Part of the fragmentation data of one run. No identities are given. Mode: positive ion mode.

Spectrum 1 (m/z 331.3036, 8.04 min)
MZ = [331.306,329.739,329.194,325.120,314.212,313.296,275.144,272.161,244.770,162.140,151.843,151.097,149.097,149.061,124.008,121.070,94.034]
i = [0.629,0.165,0.198,0.219,0.169,0.262,0.181,0.207,0.143,0.181,0.068,0.177,0.194,1.000,0.236,0.232,0.219]

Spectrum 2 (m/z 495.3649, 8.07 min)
MZ = [495.367,493.415,493.214,481.347,463.333,441.290,399.004,383.185,313.275,312.824,224.180,217.043,207.096,206.073,140.072,133.107,109.063,99.084]
i = [1.000,0.190,0.177,0.229,0.190,0.187,0.199,0.162,0.352,0.168,0.248,0.180,0.159,0.159,0.168,0.205,0.168,0.183]

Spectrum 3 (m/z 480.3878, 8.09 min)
MZ = [329.313,321.153,243.130,241.061,215.132,201.149,189.111,189.087,175.133,153.093,135.084,133.087,125.095,121.099,111.036,107.086,99.046,97.100]
i = [0.542,0.719,0.562,0.542,0.792,0.677,0.688,0.760,0.604,0.677,0.552,0.688,0.708,0.604,0.708,0.583,0.823,1.000]

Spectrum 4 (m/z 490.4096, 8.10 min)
MZ = [456.379,455.377,454.281,430.845,411.378,359.263,331.283,313.274,256.983,239.236,217.144,199.149,147.113,143.106,125.098,111.122,95.080,83.083]
i = [0.536,1.000,0.211,0.196,0.234,0.234,0.347,0.913,0.208,0.223,0.910,0.204,0.241,0.211,0.453,0.208,0.249,0.238]

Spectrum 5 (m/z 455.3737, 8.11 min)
MZ = [455.370,441.319,390.238,379.768,364.319,353.846,329.194,313.272,311.150,281.258,255.218,184.890,153.088,133.102,107.081,105.071,95.088,81.070]
i = [1.000,0.204,0.227,0.204,0.227,0.231,0.277,0.338,0.258,0.215,0.238,0.223,0.215,0.219,0.215,0.254,0.261,0.204]

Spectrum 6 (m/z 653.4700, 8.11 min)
MZ = [653.470,651.410,585.203,560.086,406.317,371.231,344.821,329.169,325.256,317.190,297.250,241.200,225.167,225.065,223.173,195.035,127.114,97.064]
i = [0.820,1.000,0.453,0.430,0.438,0.461,0.438,0.445,0.453,0.445,0.430,0.422,0.578,0.523,0.438,0.438,0.578,0.438]

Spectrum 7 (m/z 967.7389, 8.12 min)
MZ = [965.644,964.589,877.761,870.543,800.530,571.435,537.227,535.257,496.371,495.363,491.316,476.309,347.199,321.210,234.227,167.108,165.054,164.987]
i = [0.129,0.148,0.120,0.140,0.118,0.123,0.155,0.138,0.361,1.000,0.133,0.133,0.116,0.133,0.127,0.131,0.116,0.123]

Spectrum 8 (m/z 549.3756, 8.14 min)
MZ = [547.361,546.342,540.005,539.501,537.997,529.486,528.576,527.996,526.996,503.313,459.350,456.891,322.219,297.236,291.150,235.140,201.158,117.958]
i = [1.000,0.399,0.544,0.421,0.435,0.413,0.464,0.406,0.428,0.457,0.413,0.377,0.428,0.428,0.413,0.421,0.428,0.667]

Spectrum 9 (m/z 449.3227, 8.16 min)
MZ = [449.327,447.285,424.055,413.340,395.372,385.340,382.356,360.285,352.289,341.418,293.199,289.270,273.251,257.111,230.934,213.169,197.137,191.132]
i = [1.000,0.163,0.125,0.192,0.134,0.144,0.153,0.134,0.137,0.134,0.156,0.128,0.188,0.185,0.147,0.153,0.125,0.137]

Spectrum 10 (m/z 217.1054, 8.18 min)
MZ = [217.107,175.081,169.953,133.931,98.016]
i = [1.000,0.338,0.463,0.331,0.154]

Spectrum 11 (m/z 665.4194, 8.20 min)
MZ = [665.417,663.436,661.257,647.495,614.488,566.351,529.577,510.429,509.374,421.361,408.886,397.355,379.326,337.108,302.192,183.061,163.113,140.067]
i = [1.000,0.313,0.199,0.214,0.216,0.167,0.190,0.172,0.187,0.164,0.199,0.225,0.193,0.190,0.181,0.178,0.193,0.190]

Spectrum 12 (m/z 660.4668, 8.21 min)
MZ = [657.424,626.431,625.414,623.431,483.356,399.239,387.197,313.891,275.200,252.882,216.090,213.110,195.066,191.184,187.148,163.151,139.076,135.084]
i = [0.550,0.580,0.794,0.504,0.588,0.473,1.000,0.595,0.473,0.534,0.580,0.832,0.473,0.466,0.473,0.565,0.626,0.504]

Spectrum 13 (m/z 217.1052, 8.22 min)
MZ = [217.103,201.112,198.155,195.191,194.952,188.134,187.091,177.973,174.957,159.056,135.093,116.971,90.975,86.110,80.948]
i = [1.000,0.260,0.280,0.105,0.210,0.185,0.095,0.135,0.225,0.255,0.225,0.145,0.255,0.305,0.235]

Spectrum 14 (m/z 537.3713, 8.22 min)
MZ = [537.376,535.364,534.328,530.800,529.605,423.339,392.834,391.236,322.930,317.094,281.062,276.051,267.153,267.117,239.237,239.123,147.113,110.997]
i = [1.000,0.308,0.204,0.179,0.158,0.183,0.172,0.208,0.158,0.151,0.154,0.208,0.176,0.194,0.208,0.208,0.161,0.211]

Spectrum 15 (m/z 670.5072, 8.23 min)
MZ = [670.509,667.982,667.464,648.361,581.329,542.345,462.205,431.378,405.961,399.223,395.202,318.189,314.247,264.240,227.126,200.141,165.158,109.101]
i = [1.000,0.298,0.278,0.335,0.319,0.345,0.382,0.319,0.298,0.298,0.330,0.288,0.283,0.335,0.670,0.298,0.278,0.377]

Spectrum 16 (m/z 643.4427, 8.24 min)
MZ = [641.481,625.430,487.353,455.344,351.226,323.216,263.184,246.143,213.117,212.151,209.142,207.142,189.117,187.135,183.067,175.097,171.103,123.117]
i = [0.513,1.000,0.529,0.723,0.555,0.605,0.622,0.504,0.580,0.580,0.639,0.580,0.571,0.588,0.613,0.571,0.571,0.622]

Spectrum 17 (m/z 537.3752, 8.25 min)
MZ = [537.372,535.400,535.354,534.388,528.014,521.416,516.402,447.775,359.173,357.269,327.308,245.075,231.061,200.952,177.091,132.088,119.090,113.131]
i = [1.000,0.503,0.292,0.286,0.373,0.335,0.335,0.317,0.385,0.317,0.342,0.323,0.304,0.286,0.323,0.280,0.311,0.311]

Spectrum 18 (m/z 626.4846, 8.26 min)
MZ = [626.484,623.416,592.454,515.779,483.359,435.330,378.974,372.193,371.174,335.231,324.146,298.303,249.172,213.116,179.179,169.091,143.107,101.003]
i = [1.000,0.235,0.265,0.231,0.298,0.269,0.235,0.223,0.223,0.273,0.240,0.252,0.277,0.323,0.256,0.294,0.281,0.260]

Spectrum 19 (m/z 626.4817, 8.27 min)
MZ = [626.476,624.413,609.436,418.359,369.204,321.324,227.155,209.084,199.143,191.140,184.104,183.134,183.098,175.155,165.092,163.149,123.082,109.103]
i = [1.000,0.338,0.378,0.293,0.299,0.313,0.303,0.333,0.368,0.353,0.323,0.308,0.532,0.303,0.313,0.289,0.308,0.318]

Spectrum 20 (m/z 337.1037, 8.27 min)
MZ = [337.103,334.074,321.310,319.797,319.282,317.306,303.299,303.171,283.282,280.149,273.027,264.269,216.087,201.087,197.051,168.141,158.958,140.070]
i = [1.000,0.296,0.478,0.330,0.365,0.400,0.400,0.374,0.330,0.409,0.452,0.322,0.330,0.539,0.339,0.391,0.356,0.626]

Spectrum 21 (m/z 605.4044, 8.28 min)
MZ = [603.420,567.451,489.346,463.214,457.902,420.244,411.350,386.351,349.228,339.102,331.279,302.002,300.863,293.181,247.011,245.124,177.125,95.045]
i = [1.000,0.346,0.359,0.359,0.346,0.397,0.397,0.429,0.410,0.378,0.462,0.359,0.474,0.359,0.449,0.397,0.340,0.346]

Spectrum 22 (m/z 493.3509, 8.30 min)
MZ = [493.346,491.849,491.325,440.806,437.361,435.317,313.270,309.276,270.867,268.963,247.139,243.177,225.116,193.116,184.890,175.078,125.055,109.099]
i = [1.000,0.435,0.333,0.286,0.340,0.408,0.449,0.306,0.292,0.286,0.286,0.320,0.286,0.340,0.367,0.292,0.367,0.463]

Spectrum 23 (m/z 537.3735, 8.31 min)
MZ = [537.371,535.358,527.000,408.347,401.901,389.919,305.137,283.175,266.929,265.178,247.171,241.243,227.125,168.104,151.112,140.065,99.044,97.099]
i = [1.000,0.195,0.151,0.181,0.156,0.170,0.134,0.145,0.140,0.153,0.159,0.145,0.142,0.148,0.142,0.153,0.153,0.142]

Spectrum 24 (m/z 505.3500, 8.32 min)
MZ = [505.349,503.375,503.331,485.363,478.285,470.387,464.336,461.252,393.303,321.271,239.135,230.820,223.125,212.102,210.112,209.136,179.107,99.119]
i = [1.000,0.104,0.126,0.108,0.116,0.104,0.094,0.094,0.106,0.110,0.102,0.088,0.106,0.090,0.102,0.098,0.096,0.134]

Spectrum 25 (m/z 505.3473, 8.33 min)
MZ = [505.348,503.295,502.581,489.405,470.391,468.410,450.403,415.368,313.268,311.150,279.165,268.018,199.130,175.112,163.149,149.059,121.103,90.979]
i = [1.000,0.071,0.081,0.055,0.054,0.081,0.062,0.060,0.060,0.053,0.051,0.058,0.070,0.077,0.051,0.074,0.078,0.055]

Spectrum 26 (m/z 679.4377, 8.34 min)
MZ = [679.439,677.424,676.455,603.441,591.414,506.360,505.347,492.331,449.324,291.197,277.222,227.152,224.160,209.084,200.152,195.138,140.073,107.094]
i = [1.000,0.197,0.096,0.081,0.085,0.109,0.094,0.092,0.096,0.085,0.078,0.077,0.077,0.123,0.081,0.089,0.078,0.082]

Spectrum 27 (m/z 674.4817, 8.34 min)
MZ = [674.486,671.450,657.459,640.456,639.441,483.362,470.352,469.352,401.215,384.211,383.207,313.286,231.121,227.130,213.112,189.116,171.103,125.097]
i = [0.395,0.471,0.382,0.403,0.706,0.487,0.559,0.471,0.895,0.471,0.945,0.319,0.454,1.000,0.828,0.416,0.353,0.483]

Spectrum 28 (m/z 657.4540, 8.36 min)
MZ = [655.456,639.449,590.438,484.942,483.367,469.357,401.216,384.217,383.364,383.204,313.272,245.140,244.160,239.242,227.125,213.110,189.114,107.081]
i = [0.639,0.657,0.319,0.310,0.588,0.486,0.556,0.681,0.319,1.000,0.676,0.621,0.352,0.333,0.560,0.625,0.458,0.315]

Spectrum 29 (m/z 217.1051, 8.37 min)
MZ = [217.104,174.949,88.072]
i = [1.000,0.304,0.245]

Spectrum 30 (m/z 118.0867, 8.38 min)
MZ = [118.087,115.832,108.516,98.392]
i = [1.000,0.127,0.086,0.042]

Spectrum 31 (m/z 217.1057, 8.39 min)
MZ = [217.105,177.109,115.967]
i = [1.000,0.178,0.104]

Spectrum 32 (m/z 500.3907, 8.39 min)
MZ = [485.354,483.367,465.357,433.328,391.172,313.299,313.268,246.128,239.234,217.146,210.123,209.117,203.142,192.106,191.106,167.110,157.078,149.094]
i = [0.276,0.453,0.959,0.276,0.244,0.249,0.267,0.285,0.244,0.276,0.267,1.000,0.267,0.271,0.276,0.385,0.312,0.281]

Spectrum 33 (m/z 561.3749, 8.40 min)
MZ = [561.375,559.436,559.394,547.840,404.156,384.291,380.783,332.872,324.808,294.047,284.954,284.183,263.155,250.116,227.131,173.121,157.094,141.071]
i = [1.000,0.075,0.071,0.077,0.067,0.067,0.077,0.088,0.077,0.069,0.071,0.064,0.070,0.071,0.104,0.073,0.064,0.067]

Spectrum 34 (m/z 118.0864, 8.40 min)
MZ = [118.087,114.978,111.017]
i = [1.000,0.037,0.105]

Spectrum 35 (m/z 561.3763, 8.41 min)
MZ = [561.376,559.333,531.771,530.799,529.321,509.387,437.219,411.434,380.775,341.297,307.224,307.189,285.848,249.110,233.111,226.954,195.134,143.104]
i = [1.000,0.182,0.196,0.259,0.158,0.144,0.161,0.236,0.147,0.150,0.170,0.167,0.176,0.435,0.150,0.161,0.158,0.167]

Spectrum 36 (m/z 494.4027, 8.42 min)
MZ = [494.402,492.395,419.233,416.381,398.270,392.227,343.998,326.117,246.096,235.140,222.146,216.932,213.110,167.080,147.116,133.913,121.098,107.966]
i = [1.000,0.459,0.505,0.550,0.707,0.468,0.422,0.477,0.578,0.450,0.514,0.404,0.523,0.661,0.477,0.541,0.578,0.486]

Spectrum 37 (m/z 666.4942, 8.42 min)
MZ = [663.579,633.383,626.353,607.397,598.464,516.329,374.278,365.310,295.186,213.113,211.097,209.081,194.139,183.106,177.165,165.122,140.069,119.085]
i = [0.553,0.553,0.596,0.638,0.830,0.882,1.000,0.606,0.596,0.532,0.627,0.638,0.521,0.659,0.659,0.712,0.734,0.659]

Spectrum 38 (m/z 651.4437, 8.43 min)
MZ = [651.444,649.424,648.464,634.359,631.428,619.738,615.450,411.371,395.207,386.742,365.150,281.175,254.072,197.076,191.179,189.052,148.118,140.079]
i = [1.000,0.441,0.106,0.077,0.080,0.084,0.086,0.079,0.146,0.086,0.077,0.077,0.098,0.073,0.079,0.084,0.106,0.083]

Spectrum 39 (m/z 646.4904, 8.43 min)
MZ = [630.455,629.450,611.460,594.454,505.344,374.231,355.217,313.331,313.271,311.230,227.128,213.112,179.169,164.118,139.081,113.097,109.126,109.103]
i = [0.598,0.804,0.938,0.554,0.643,0.929,0.669,0.625,0.902,0.544,1.000,0.857,0.544,0.554,0.643,0.571,0.607,0.589]

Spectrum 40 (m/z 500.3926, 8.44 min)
MZ = [500.393,467.380,466.359,465.420,465.358,449.366,446.173,444.235,441.127,313.271,273.267,261.114,259.065,210.119,164.118,153.989,109.099,105.067]
i = [1.000,0.385,0.770,0.392,0.838,0.446,0.385,0.433,0.392,0.730,0.561,0.460,0.412,0.439,0.379,0.439,0.379,0.379]

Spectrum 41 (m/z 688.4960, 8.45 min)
MZ = [653.464,652.438,505.345,503.328,484.374,483.368,481.350,435.199,415.231,413.218,398.224,397.224,228.129,227.129,213.111,189.113,165.148,125.098]
i = [0.449,0.205,0.195,0.202,0.207,1.000,0.356,0.366,0.744,0.456,0.300,0.563,0.207,0.917,0.207,0.383,0.198,0.224]

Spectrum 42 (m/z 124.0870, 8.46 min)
MZ = [124.087,120.262]
i = [1.000,0.267]

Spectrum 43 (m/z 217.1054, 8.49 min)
MZ = [217.103,199.130,158.080,135.927,113.057,111.840,99.044,94.894,80.948]
i = [1.000,0.267,0.366,0.262,0.076,0.233,0.233,0.320,0.169]

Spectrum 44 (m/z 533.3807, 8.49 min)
MZ = [533.380,531.369,497.376,479.373,461.274,403.186,394.317,383.205,329.245,267.059,259.178,251.125,233.111,208.912,171.105,141.012,139.081,88.050]
i = [1.000,0.377,0.237,0.256,0.227,0.304,0.382,0.271,0.246,0.280,0.319,0.309,0.237,0.343,0.222,0.295,0.280,0.242]

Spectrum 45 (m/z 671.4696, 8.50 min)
MZ = [668.488,655.461,654.473,653.647,653.462,484.365,483.371,417.224,416.242,415.234,397.221,239.237,227.127,222.149,189.113,171.102,153.095,111.083]
i = [0.212,0.369,0.352,0.160,0.479,0.298,0.338,0.293,0.188,0.476,1.000,0.198,0.733,0.190,0.319,0.288,0.167,0.160]

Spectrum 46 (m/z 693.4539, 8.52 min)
MZ = [693.453,691.465,690.457,679.485,661.513,654.480,535.321,535.073,505.355,493.385,486.371,437.216,399.230,267.069,249.106,185.098,183.099,175.097]
i = [1.000,0.305,0.106,0.084,0.077,0.080,0.080,0.077,0.116,0.081,0.091,0.130,0.085,0.101,0.076,0.087,0.090,0.074]

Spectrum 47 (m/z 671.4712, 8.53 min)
MZ = [653.488,638.487,484.375,483.366,415.234,399.219,397.228,391.212,383.247,369.368,345.213,313.286,245.145,228.133,227.132,197.109,144.110,140.084]
i = [0.323,0.323,0.394,0.913,0.743,0.323,0.749,0.394,0.377,0.323,0.399,0.344,0.503,0.470,1.000,0.328,0.350,0.437]

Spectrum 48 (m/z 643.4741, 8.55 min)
MZ = [625.469,500.533,485.446,483.370,455.376,387.237,370.230,369.225,245.137,239.240,227.129,193.124,191.121,189.114,172.105,171.101,143.110,125.098]
i = [0.617,0.178,0.176,0.391,0.529,1.000,0.348,0.617,0.593,0.234,0.867,0.176,0.170,0.354,0.183,0.170,0.237,0.170]

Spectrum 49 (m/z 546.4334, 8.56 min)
MZ = [544.419,512.401,511.399,509.383,341.306,310.165,245.140,244.136,242.848,228.136,227.129,190.116,190.062,189.124,175.152,171.103,126.105,125.102]
i = [0.268,0.370,1.000,0.257,0.611,0.169,0.354,0.169,0.217,0.172,0.365,0.169,0.158,0.174,0.188,0.252,0.196,0.180]

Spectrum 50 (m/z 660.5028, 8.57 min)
MZ = [643.480,625.468,483.371,455.376,388.276,388.239,387.238,369.230,313.276,243.134,239.235,229.218,227.127,189.119,171.104,152.086,143.109,125.096]
i = [0.449,1.000,0.443,0.554,0.300,0.300,0.835,0.440,0.428,0.232,0.272,0.229,0.410,0.284,0.339,0.226,0.287,0.419]

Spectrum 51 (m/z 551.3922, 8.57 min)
MZ = [551.394,549.379,537.983,532.492,531.405,528.490,446.089,298.349,229.917,215.133,211.122,209.076,177.128,177.094,125.104,117.960,109.024,85.098]
i = [1.000,0.381,0.100,0.100,0.107,0.119,0.098,0.117,0.100,0.130,0.100,0.102,0.105,0.113,0.128,0.123,0.117,0.094]

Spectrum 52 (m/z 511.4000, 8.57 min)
MZ = [511.400,497.432,497.390,496.415,493.381,492.366,381.805,252.883,251.049,227.141,225.111,192.978,183.094,173.156,173.093,159.144,107.084,97.101]
i = [1.000,0.199,0.294,0.223,0.275,0.289,0.194,0.237,0.213,0.289,0.360,0.265,0.223,0.507,0.256,0.313,0.289,0.341]

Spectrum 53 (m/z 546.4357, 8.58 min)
MZ = [522.833,512.403,511.397,510.384,480.745,341.310,295.050,267.280,245.139,228.127,227.127,207.100,200.116,189.114,171.103,157.086,153.120,85.065]
i = [0.268,0.375,1.000,0.519,0.281,0.481,0.315,0.247,0.477,0.268,0.596,0.260,0.255,0.238,0.298,0.285,0.234,0.230]

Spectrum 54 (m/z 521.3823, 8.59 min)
MZ = [521.379,519.421,519.369,495.170,451.332,427.201,414.825,389.244,382.332,381.326,372.830,355.996,301.070,265.152,218.205,209.112,177.104,173.158]
i = [1.000,0.180,0.385,0.189,0.158,0.158,0.139,0.139,0.139,0.170,0.186,0.139,0.170,0.177,0.227,0.287,0.196,0.148]

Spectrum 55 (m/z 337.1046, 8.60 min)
MZ = [337.104,333.965,321.335,321.303,320.292,319.277,294.142,263.268,243.208,233.227,214.771,202.236,180.117,158.991,148.125,134.099,97.101]
i = [1.000,0.090,0.174,0.183,0.148,0.187,0.125,0.203,0.087,0.042,0.035,0.209,0.077,0.125,0.196,0.170,0.212]

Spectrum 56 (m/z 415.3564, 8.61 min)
MZ = [415.354,413.270,397.358,383.360,369.253,324.235,284.843,248.240,243.204,231.182,211.153,185.138,179.176,176.113,173.134,163.154,133.102,123.120]
i = [1.000,0.169,0.203,0.260,0.252,0.178,0.264,0.273,0.236,0.273,0.269,0.264,0.285,0.174,0.260,0.165,0.227,0.231]

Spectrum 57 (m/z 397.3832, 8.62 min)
MZ = [397.387,378.730,342.324,287.271,278.027,179.043,176.968,175.147,173.137,163.108,161.131,159.118,149.131,147.115,137.134,135.116,98.106,97.103]
i = [0.800,0.517,0.467,0.450,0.533,0.525,0.767,0.533,0.458,0.475,0.742,0.483,0.600,0.725,0.475,0.450,0.442,1.000]

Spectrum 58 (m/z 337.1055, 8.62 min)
MZ = [335.278,321.313,318.316,314.264,304.313,303.319,303.143,282.286,247.255,218.869,191.137,167.182,164.151,138.135,114.090,109.115,95.086,86.063]
i = [0.308,1.000,0.252,0.189,0.287,0.196,0.217,0.378,0.266,0.371,0.385,0.350,0.580,0.196,0.294,0.427,0.490,0.552]

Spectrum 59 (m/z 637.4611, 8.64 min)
MZ = [637.465,635.440,634.389,620.431,599.446,535.371,500.035,489.321,462.803,429.373,322.176,301.135,239.237,223.089,194.991,191.905,173.074,125.097]
i = [1.000,0.389,0.169,0.169,0.153,0.156,0.169,0.142,0.208,0.178,0.161,0.150,0.150,0.142,0.153,0.183,0.144,0.150]

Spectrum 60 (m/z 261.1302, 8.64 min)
MZ = [261.131,232.890,183.088,168.089,143.116]
i = [1.000,0.103,0.083,0.154,0.122]

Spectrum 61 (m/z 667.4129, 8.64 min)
MZ = [667.407,665.459,664.448,634.499,621.418,600.424,599.425,592.802,408.150,297.260,237.157,229.164,227.125,208.113,203.045,157.021,97.072,90.977]
i = [0.280,0.738,0.332,0.285,0.762,1.000,0.977,0.276,0.299,0.290,0.290,0.323,0.271,0.299,0.271,0.294,0.336,0.341]

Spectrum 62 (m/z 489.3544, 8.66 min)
MZ = [489.354,487.329,479.877,443.251,380.264,360.319,288.813,242.851,234.118,233.113,232.850,189.082,177.110,167.144,161.101,151.107,110.067,105.067]
i = [1.000,0.099,0.083,0.096,0.073,0.106,0.093,0.116,0.199,0.479,0.079,0.086,0.079,0.083,0.118,0.091,0.075,0.075]

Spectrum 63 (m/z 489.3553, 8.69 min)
MZ = [489.359,487.744,473.328,470.418,470.370,452.368,367.681,364.293,286.908,234.126,233.112,226.948,161.161,110.108,109.101,101.077,93.069,90.979]
i = [1.000,0.194,0.202,0.250,0.302,0.234,0.202,0.194,0.226,0.210,0.980,0.262,0.210,0.194,0.214,0.246,0.198,0.230]

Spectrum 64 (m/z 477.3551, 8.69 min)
MZ = [477.354,475.402,458.741,444.411,443.393,424.936,415.060,412.225,342.886,284.207,265.213,249.043,239.145,226.072,221.096,208.056,186.138,88.074]
i = [1.000,0.154,0.106,0.111,0.085,0.104,0.080,0.106,0.132,0.095,0.092,0.078,0.118,0.187,0.121,0.151,0.087,0.104]

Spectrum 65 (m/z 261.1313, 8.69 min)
MZ = [261.129,258.829,242.845,200.943,160.048,152.840]
i = [1.000,0.201,0.167,0.167,0.218,0.188]

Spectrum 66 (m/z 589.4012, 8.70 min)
MZ = [589.410,575.424,553.406,434.430,397.367,333.168,312.203,301.139,295.224,275.157,251.134,239.108,217.152,179.116,159.975,140.067,133.085,85.103]
i = [1.000,0.219,0.476,0.262,0.232,0.906,0.249,0.283,0.232,0.245,0.245,0.305,0.227,0.258,0.348,0.215,0.266,0.309]

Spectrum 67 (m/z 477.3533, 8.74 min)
MZ = [477.355,475.321,475.190,454.832,443.397,428.731,406.838,371.327,306.131,226.948,213.171,191.110,184.887,171.014,165.130,153.007,141.128,113.135]
i = [1.000,0.188,0.299,0.232,0.201,0.192,0.201,0.219,0.214,0.245,0.303,0.268,0.277,0.281,0.268,0.339,0.205,0.330]

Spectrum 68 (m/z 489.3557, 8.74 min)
MZ = [489.354,481.403,475.575,473.318,451.387,423.335,398.227,381.797,369.811,305.126,283.162,235.124,216.929,208.076,203.017,187.138,127.073,121.099]
i = [1.000,0.157,0.186,0.290,0.246,0.219,0.180,0.157,0.177,0.169,0.166,0.166,0.225,0.198,0.175,0.166,0.373,0.177]

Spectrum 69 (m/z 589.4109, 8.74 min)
MZ = [589.411,587.430,587.417,587.378,455.693,442.966,419.755,336.182,334.170,333.178,332.068,279.165,255.211,216.924,199.127,193.086,187.083,185.133]
i = [1.000,0.351,0.312,0.232,0.200,0.179,0.186,0.179,0.225,0.288,0.189,0.267,0.189,0.197,0.175,0.179,0.207,0.203]

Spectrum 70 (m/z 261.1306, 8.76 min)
MZ = [261.131,220.883,207.936,158.094]
i = [1.000,0.152,0.055,0.246]

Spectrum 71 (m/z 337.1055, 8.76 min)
MZ = [337.103,335.180,321.313,319.186,310.322,298.674,296.184,237.224,226.936,210.884,186.019,184.892,157.141,127.113]
i = [1.000,0.329,0.168,0.263,0.311,0.150,0.245,0.281,0.251,0.240,0.066,0.156,0.299,0.353]

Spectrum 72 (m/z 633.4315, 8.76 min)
MZ = [633.431,631.452,623.386,597.469,586.247,513.109,435.309,429.365,381.199,321.242,285.099,250.139,221.078,218.916,175.107,173.074,156.994,140.072]
i = [1.000,0.225,0.185,0.210,0.192,0.196,0.181,0.185,0.217,0.210,0.181,0.264,0.254,0.196,0.225,0.177,0.196,0.177]

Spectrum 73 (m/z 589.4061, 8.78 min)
MZ = [589.403,587.418,555.376,525.381,516.339,485.284,464.331,431.006,412.348,396.091,334.169,303.154,233.117,231.101,191.074,163.076,133.093,99.044]
i = [1.000,0.118,0.094,0.108,0.138,0.125,0.099,0.099,0.111,0.102,0.110,0.104,0.203,0.104,0.124,0.115,0.097,0.102]

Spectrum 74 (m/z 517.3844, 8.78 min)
MZ = [517.381,503.460,501.468,498.458,475.029,451.919,449.395,374.232,327.267,262.151,261.147,255.030,214.122,173.121,169.122,164.115,155.102,149.097]
i = [1.000,0.322,0.215,0.202,0.223,0.215,0.223,0.210,0.232,0.215,0.768,0.227,0.262,0.219,0.318,0.210,0.275,0.258]

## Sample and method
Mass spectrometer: maXis
Study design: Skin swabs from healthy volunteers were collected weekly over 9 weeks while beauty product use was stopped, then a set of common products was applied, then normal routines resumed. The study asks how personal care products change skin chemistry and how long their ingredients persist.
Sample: run type: blank; method: C18 positive ESI, maXis Q-TOF
Study: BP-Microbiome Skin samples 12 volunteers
